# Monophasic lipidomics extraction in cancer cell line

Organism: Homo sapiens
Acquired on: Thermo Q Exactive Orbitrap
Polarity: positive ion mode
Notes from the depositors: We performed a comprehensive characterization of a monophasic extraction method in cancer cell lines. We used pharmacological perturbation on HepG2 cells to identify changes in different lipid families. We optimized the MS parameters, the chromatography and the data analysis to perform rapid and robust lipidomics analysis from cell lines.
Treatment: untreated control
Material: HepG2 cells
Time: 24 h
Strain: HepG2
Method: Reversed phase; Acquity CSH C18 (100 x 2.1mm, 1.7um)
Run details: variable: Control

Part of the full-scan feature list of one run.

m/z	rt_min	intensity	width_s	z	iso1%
852.4749	6.81	1.5e6	5	1	55
821.5292	6.81	1.4e6	6	1	59
339.2891	6.81	7.0e5	9	-	-
972.4334	6.81	6.2e5	5	1	60
1042.4140	6.81	4.5e5	9	1	61
900.6689	6.81	4.2e5	6	1	66
950.4532	6.81	4.0e5	5	1	79
1162.3715	6.81	2.8e5	6	1	61
1183.7311	6.81	2.7e5	4	1	71
757.5496	6.82	1.0e6	12	1	22
795.5140	6.82	6.7e5	11	1	69
686.4762	6.82	5.7e5	5	1	43
860.6372	6.82	5.3e5	6	1	64
722.5312	6.82	2.4e5	3	-	-
366.2641	6.83	2.1e6	172	1	25
758.4705	6.83	7.8e5	3	1	45
708.4811	6.83	6.0e5	5	1	39
878.4321	6.83	3.5e5	3	1	42
594.4860	6.85	5.6e5	5	1	39
960.5914	6.85	4.7e5	4	1	49
911.5617	6.86	3.7e5	5	1	43
880.6331	6.86	2.6e5	4	1	53
1155.7368	6.87	4.5e5	6	1	62
999.4519	6.87	4.4e5	7	-	-
998.4512	6.87	3.8e5	7	-	-
864.6032	6.87	3.5e5	5	-	-
689.5595	6.88	4.1e6	6	1	42
878.4922	6.88	1.6e6	6	1	65
699.5403	6.88	5.8e5	5	-	-
727.5737	6.88	5.7e5	8	1	60
490.4615	6.88	5.7e5	6	1	50
636.4603	6.88	5.6e5	7	1	47
970.4541	6.88	4.9e5	7	1	61
1068.4286	6.88	4.8e5	8	1	56
1062.4162	6.88	4.5e5	7	1	63
1090.4132	6.88	4.0e5	7	1	62
1001.4685	6.88	3.5e5	6	-	-
894.4615	6.88	2.4e5	5	-	-
850.4960	6.90	3.1e6	6	1	49
872.4796	6.90	1.7e6	6	1	56
768.4930	6.90	1.6e6	6	1	39
843.5978	6.90	9.2e5	6	-	-
817.6416	6.90	8.8e5	14	1	49
508.4720	6.90	6.1e5	6	1	35
741.5246	6.90	5.9e5	4	2	90
773.5305	6.90	5.4e5	7	1	33
1197.1837	6.90	4.7e5	7	3	112
246.9027	6.90	4.3e5	6	-	-
1084.3990	6.90	4.1e5	5	-	-
750.5061	6.90	3.8e5	7	-	-
847.6539	6.90	3.8e5	4	-	-
337.2733	6.90	3.1e5	11	-	-
1154.7493	6.90	3.0e5	3	-	-
847.6148	6.90	2.6e5	5	-	-
881.5135	6.91	5.7e6	5	1	49
784.5129	6.91	3.0e6	6	1	44
575.5034	6.91	3.0e6	16	1	41
790.5587	6.91	1.8e6	13	1	39
730.0182	6.91	1.1e6	6	-	-
903.4977	6.91	8.6e5	6	1	48
897.4858	6.91	6.3e5	5	1	56
788.5885	6.91	6.0e5	6	1	57
831.6541	6.91	3.8e5	14	1	82
729.0231	6.91	3.4e5	6	-	-
946.6397	6.91	3.1e5	4	1	60
806.4933	6.91	2.9e5	4	-	-
1023.4550	6.91	2.8e5	6	-	-
964.4364	6.91	2.7e5	10	-	-
1197.2917	6.92	5.6e5	5	3	147
836.2349	6.92	5.4e5	4	1	71
880.4967	6.92	4.1e5	6	-	-
797.5172	6.92	2.7e5	13	-	-
672.5419	6.93	1.3e6	5	1	51
762.5638	6.93	3.5e5	6	-	-
807.5357	6.93	2.8e5	7	-	-
724.4895	6.93	2.6e5	6	1	53
784.4841	6.95	3.6e6	4	1	49
686.1823	6.95	3.6e6	5	1	58
904.4493	6.95	5.3e5	4	1	51
849.6078	6.95	3.9e5	5	1	68
764.5532	6.95	3.6e5	5	1	54
654.5311	6.95	2.8e5	3	-	-
383.3307	6.95	2.4e5	10	-	-
812.5211	6.96	2.2e6	5	1	46
842.5673	6.96	1.2e6	4	-	-
802.5352	6.96	1.0e6	6	1	51
549.4877	6.96	9.5e5	17	1	35
800.4598	6.96	4.3e5	4	1	52
621.4875	6.96	3.7e5	5	1	55
914.5756	6.96	3.7e5	6	1	70
772.5481	6.96	2.8e5	6	-	-
900.5124	6.96	2.7e5	4	-	-
836.6054	6.96	2.5e5	5	-	-
774.5706	6.98	1.1e6	13	-	-
531.4082	6.98	4.2e5	4	1	41
618.5133	6.98	3.3e5	3	-	-
848.5452	6.98	3.0e5	5	-	-
1021.4726	6.98	2.6e5	6	-	-
923.5029	6.99	1.8e6	6	1	50
929.5118	6.99	1.5e6	6	1	53
1027.4891	6.99	5.6e5	6	1	64
972.6524	6.99	5.6e5	6	1	67
1049.4711	6.99	4.6e5	6	1	64
1119.4479	6.99	4.2e5	6	1	57
798.5644	6.99	4.0e5	7	-	-
750.5628	6.99	2.9e5	2	-	-
986.6666	6.99	2.7e5	6	1	76
1138.7549	7.00	2.4e6	4	1	74
840.5714	7.00	8.6e5	8	1	54
778.5598	7.00	5.3e5	5	-	-
662.4756	7.02	4.3e6	5	1	39
738.5302	7.02	3.1e5	3	-	-
731.4533	7.03	6.6e5	4	-	-
731.0718	7.03	4.0e5	8	1	55
911.5667	7.03	3.6e5	6	1	80
684.4589	7.03	3.3e5	5	-	-
730.6825	7.03	3.3e5	7	-	-
730.3746	7.03	3.2e5	4	3	88
861.6686	7.03	3.1e5	6	-	-
689.0886	7.03	2.9e5	5	-	-
852.5052	7.03	2.4e5	5	-	-
711.5415	7.05	2.5e6	5	1	45
651.5337	7.05	5.9e5	5	1	39
775.5743	7.05	5.6e5	14	-	-
736.5480	7.05	4.4e5	8	-	-
742.0279	7.05	4.1e5	5	-	-
838.5372	7.05	4.0e5	3	-	-
731.4345	7.05	3.8e5	7	-	-
690.6128	7.05	2.7e5	4	-	-
847.6165	7.05	2.5e5	4	-	-
806.4937	7.06	3.3e6	5	1	54
928.5902	7.06	2.8e6	6	1	57
750.5064	7.06	1.1e6	5	1	54
944.5961	7.06	7.3e5	4	1	57
933.5471	7.06	5.9e5	6	1	63
844.6016	7.06	5.5e5	7	-	-
864.6414	7.06	4.0e5	4	-	-
730.4130	7.06	3.6e5	6	-	-
506.4936	7.06	3.1e5	5	1	39
970.4557	7.06	3.0e5	6	1	67
1090.4147	7.06	2.4e5	6	-	-
721.5474	7.06	4.2e5	7	1	28
703.5750	7.08	2.7e6	12	1	44
721.5864	7.08	1.3e6	5	1	41
828.4750	7.08	7.3e5	6	1	44
662.5119	7.08	5.7e5	4	1	39
822.4680	7.08	3.8e5	5	1	40
577.5102	7.08	3.0e5	5	-	-
746.5304	7.08	2.8e5	16	1	55
926.4521	7.08	2.4e5	3	-	-
795.5624	7.09	2.9e5	7	-	-
484.4724	7.10	5.2e5	4	1	32
698.5565	7.10	3.7e5	6	-	-
876.4420	7.10	2.8e5	4	-	-
281.1652	7.10	2.7e5	294	-	-
882.5995	7.12	1.0e6	5	1	49
869.5152	7.12	1.0e6	5	1	49
848.6074	7.12	9.7e5	5	1	60
778.4590	7.12	7.5e5	7	1	54
727.5744	7.12	6.7e5	6	1	46
906.5993	7.12	5.6e5	8	1	47
812.4806	7.12	5.5e5	5	1	30
772.4518	7.12	3.2e5	6	1	41
870.5856	7.12	2.8e5	4	-	-
898.4210	7.12	2.7e5	4	-	-
844.5111	7.12	2.5e5	5	1	84
864.5584	7.14	3.5e6	5	1	48
822.5282	7.14	1.8e6	6	1	54
750.5649	7.14	1.2e6	5	1	46
747.6001	7.14	1.2e6	5	1	52
587.5036	7.14	1.2e6	5	1	42
722.4972	7.14	1.1e6	6	1	43
847.5315	7.14	8.9e5	5	1	39
881.5848	7.14	6.6e5	8	-	-
848.4826	7.14	4.4e5	7	1	52
756.0031	7.14	3.5e5	15	1	53
772.5490	7.14	2.7e5	5	-	-
952.4712	7.14	2.6e5	5	-	-
832.5101	7.15	4.2e6	7	1	53
778.5348	7.15	3.5e6	16	1	52
710.4732	7.15	2.1e6	5	1	40
876.5124	7.15	1.1e6	8	-	-
854.4911	7.15	8.4e5	7	1	59
914.5764	7.15	8.2e5	5	1	61
800.5870	7.15	5.7e5	15	1	41
794.5097	7.15	4.7e5	7	1	57
843.6555	7.15	4.4e5	6	1	53
869.6141	7.15	4.4e5	14	-	-
547.4719	7.15	3.7e5	5	-	-
830.4316	7.15	3.6e5	4	-	-
862.2474	7.15	3.6e5	5	1	85
265.1435	7.15	2.9e5	128	-	-
946.2844	7.15	2.9e5	4	-	-
1044.4295	7.15	2.9e5	7	-	-
974.4518	7.15	2.7e5	6	-	-
877.2603	7.17	6.0e6	5	1	71
764.5432	7.17	1.2e6	4	1	51
905.5934	7.17	9.8e5	7	-	-
815.2124	7.17	9.7e5	4	-	-
816.2140	7.17	9.0e5	4	1	71
864.2667	7.17	8.9e5	4	1	67
891.2749	7.17	8.7e5	5	1	74
871.1769	7.17	8.6e5	5	1	74
856.2039	7.17	7.7e5	5	1	76
855.2056	7.17	7.7e5	4	-	-
852.3178	7.17	7.2e5	4	-	-
777.2345	7.17	7.1e5	5	-	-
1040.6694	7.17	6.0e5	5	1	57
851.3193	7.17	5.0e5	4	-	-
371.1009	7.17	4.6e5	5	-	-
893.2972	7.17	4.5e5	5	-	-
920.3298	7.17	4.0e5	5	1	80
757.0874	7.17	3.2e5	7	-	-
882.2764	7.17	2.8e5	4	-	-
836.5423	7.19	5.3e6	7	1	53
802.5351	7.19	2.8e6	5	1	57
900.5085	7.19	8.6e5	6	1	49
776.2319	7.19	7.5e5	6	-	-
762.5665	7.19	5.1e5	10	1	51
824.5927	7.19	4.6e5	5	-	-
778.2275	7.19	4.4e5	6	1	54
867.6532	7.19	2.6e5	5	-	-
770.5000	7.19	2.6e5	10	-	-
715.5758	7.21	3.0e6	7	1	42
664.5279	7.21	2.6e6	5	1	41
688.5259	7.21	9.8e5	6	-	-
730.6260	7.21	5.7e5	7	-	-
597.4886	7.21	4.0e5	7	-	-
702.5500	7.21	2.5e5	5	-	-
748.5116	7.22	9.5e5	7	1	46
730.5921	7.22	9.3e5	8	-	-
880.4447	7.22	7.3e5	6	1	61
825.6098	7.22	4.0e5	4	-	-
613.5187	7.23	1.9e6	7	1	44
895.5288	7.23	1.8e6	7	1	50
873.5468	7.23	1.4e6	7	1	51
776.4598	7.23	3.8e5	4	-	-
798.4647	7.23	2.6e5	7	-	-
782.4948	7.24	2.2e6	7	1	52
804.4736	7.24	6.6e5	6	1	46
413.2660	7.24	2.7e5	18	-	-
806.6328	7.25	3.5e5	8	-	-
741.5210	7.26	1.6e6	9	-	-
496.4728	7.26	7.9e5	5	1	35
478.4616	7.26	6.0e5	5	1	40
807.4937	7.26	2.7e5	8	-	-
718.0253	7.26	2.6e5	5	-	-
764.5201	7.28	2.4e6	5	1	53
828.5493	7.28	1.2e6	7	1	45
838.4953	7.28	1.2e6	5	1	42
757.4998	7.28	7.6e5	6	-	-
860.4747	7.28	4.0e5	5	1	54
805.6387	7.28	3.6e5	5	-	-
831.5996	7.28	2.5e5	4	-	-
822.5276	7.30	5.2e6	6	1	52
601.5193	7.30	4.3e6	11	1	42
1197.7476	7.30	3.2e6	5	1	48
861.5483	7.30	3.0e6	10	-	-
772.5134	7.30	1.7e6	6	1	43
776.5827	7.30	1.4e6	5	1	51
748.5482	7.30	8.9e5	6	-	-
899.5029	7.30	6.0e5	9	-	-
877.5173	7.30	5.5e5	6	-	-
756.4617	7.30	5.4e5	6	1	49
908.5305	7.30	5.0e5	8	-	-
898.4915	7.30	4.1e5	7	-	-
1025.4742	7.30	2.7e5	13	-	-
814.6041	7.30	2.5e5	7	-	-
883.5299	7.31	4.3e6	9	1	52
905.5147	7.31	7.7e5	7	1	48
844.5098	7.31	7.1e5	5	1	63
714.5430	7.31	4.1e5	6	1	52
863.5536	7.32	3.6e5	5	-	-
382.8655	7.32	3.1e5	13	-	-
392.9424	7.32	2.7e5	18	-	-
1003.4854	7.32	2.5e5	9	1	54
750.5081	7.34	3.3e6	5	1	48
766.5596	7.34	1.8e6	6	1	42
771.5147	7.34	9.6e5	6	-	-
749.5326	7.34	6.3e5	6	-	-
836.6336	7.34	6.2e5	5	1	49
700.4908	7.34	5.3e5	5	1	50
452.8440	7.34	4.0e5	13	-	-
474.8261	7.34	2.5e5	13	-	-
852.5584	7.35	1.3e6	6	1	46
857.5137	7.35	5.6e5	5	-	-
313.2737	7.35	5.2e5	6	-	-
771.5617	7.35	3.7e5	4	-	-
830.4900	7.35	3.4e5	6	-	-
262.9068	7.35	3.1e5	11	-	-
750.5644	7.36	4.0e6	5	1	44
690.5433	7.36	2.6e6	6	1	45
702.2141	7.36	1.7e6	5	-	-
703.2160	7.36	1.3e6	4	1	54
848.5444	7.36	9.9e5	8	1	83
954.6034	7.36	4.2e5	7	1	64
900.6016	7.38	4.5e6	5	1	52
736.4892	7.38	1.9e6	7	1	41
895.5288	7.38	7.7e5	5	1	43
856.4466	7.38	4.1e5	6	1	36
871.5323	7.38	4.1e5	7	1	45
928.5909	7.39	4.2e6	6	1	59
890.5748	7.39	3.0e6	6	1	54
744.6241	7.39	1.2e6	5	1	43
866.5767	7.39	1.0e6	14	1	47
933.5467	7.39	9.9e5	6	1	50
651.5343	7.39	9.2e5	6	1	45
805.5522	7.39	9.1e5	11	-	-
613.5189	7.39	8.5e5	5	1	40
744.4987	7.39	7.9e5	8	1	47
864.5110	7.39	6.9e5	6	1	43
774.5657	7.39	6.4e5	11	-	-
873.5466	7.39	5.9e5	6	1	51
589.5200	7.39	5.2e5	7	1	36
902.5294	7.39	4.8e5	10	-	-
861.6108	7.39	4.8e5	6	-	-
536.5038	7.39	4.1e5	6	-	-
744.6441	7.39	3.9e5	3	-	-
1020.5589	7.39	3.6e5	5	1	64
760.1985	7.39	3.2e5	7	1	66
895.6270	7.39	3.1e5	8	1	37
783.5113	7.39	3.1e5	9	-	-
831.6566	7.39	2.8e5	5	1	66
886.4943	7.39	2.8e5	6	-	-
1046.6595	7.39	2.6e5	4	-	-
1051.4823	7.39	2.5e5	8	-	-
911.5542	7.41	8.1e5	10	1	48
1024.6774	7.41	6.4e5	5	1	67
744.6091	7.41	6.0e5	8	-	-
788.5894	7.41	4.0e5	8	1	47
740.5581	7.41	3.9e5	4	-	-
886.5613	7.41	3.1e5	4	-	-
725.5580	7.42	9.2e5	5	-	-
676.5287	7.42	6.3e5	7	1	54
845.5851	7.42	5.1e5	9	1	37
820.5196	7.42	3.2e5	10	-	-
797.5290	7.44	4.2e6	9	-	-
760.4872	7.44	3.1e6	4	1	46
882.6004	7.44	2.2e6	5	1	52
862.6536	7.44	2.0e6	7	1	46
734.5330	7.44	1.1e6	5	1	61
880.4453	7.44	6.9e5	5	1	48
813.5032	7.44	5.4e5	7	1	35
925.5164	7.44	4.7e5	10	-	-
597.4887	7.44	4.0e5	7	-	-
825.6091	7.44	3.7e5	5	1	78
782.4714	7.44	3.4e5	7	-	-
819.5147	7.44	3.3e5	7	-	-
876.6659	7.46	9.3e5	6	1	50
843.6536	7.46	3.3e5	4	-	-
928.6326	7.46	3.2e5	4	1	38
858.5988	7.48	6.0e6	10	-	-
909.5453	7.48	3.8e6	12	1	52
808.5107	7.48	1.8e6	7	-	-
906.6502	7.49	2.6e6	4	1	55
686.5572	7.49	2.0e6	5	1	43
752.5199	7.49	1.9e6	5	1	45
916.5897	7.49	1.5e6	7	1	61
931.5272	7.49	7.1e5	10	1	47
850.4989	7.49	7.1e5	4	-	-
877.5194	7.49	3.7e5	3	-	-
910.2165	7.49	3.5e5	3	-	-
1029.5087	7.49	3.2e5	6	-	-
819.5877	7.49	2.9e5	5	-	-
639.5358	7.49	2.8e5	6	-	-
748.5123	7.49	6.0e6	4	1	39
688.4918	7.49	5.7e6	5	1	35
1181.7524	7.49	3.4e6	4	1	67
776.5801	7.49	2.6e6	7	1	49
815.5428	7.49	8.1e5	3	1	51
371.3581	7.49	6.9e5	6	-	-
926.5284	7.49	5.3e5	17	-	-
851.6315	7.49	4.3e5	4	-	-
386.3781	7.49	4.1e5	6	-	-
888.6430	7.49	4.0e5	3	-	-
719.5907	7.49	4.0e5	6	-	-
770.4977	7.49	3.9e5	5	-	-
830.4895	7.49	3.8e5	5	1	51
668.5443	7.49	2.9e5	5	-	-
859.6038	7.51	3.6e6	8	1	32
676.4909	7.51	3.1e6	4	1	37
821.5905	7.51	2.2e6	17	1	32
800.5817	7.51	1.3e6	5	-	-
716.5589	7.51	1.3e6	7	1	32
834.5250	7.51	1.3e6	6	-	-
906.4606	7.51	1.1e6	5	-	-
791.5381	7.51	9.5e5	16	-	-
844.5819	7.51	9.2e5	9	-	-
838.5507	7.51	8.9e5	4	-	-
802.4784	7.51	6.1e5	3	-	-
563.5044	7.51	5.4e5	3	-	-
762.5118	7.51	5.4e5	3	-	-
763.5088	7.51	4.9e5	3	-	-
430.8620	7.51	2.5e5	6	-	-
798.5289	7.53	4.2e6	8	1	42
716.5123	7.53	3.1e6	6	1	20
623.5044	7.53	1.7e6	4	1	41
702.5455	7.53	1.3e6	6	-	-
782.6441	7.53	1.0e6	14	-	-
786.5827	7.53	6.7e5	6	-	-
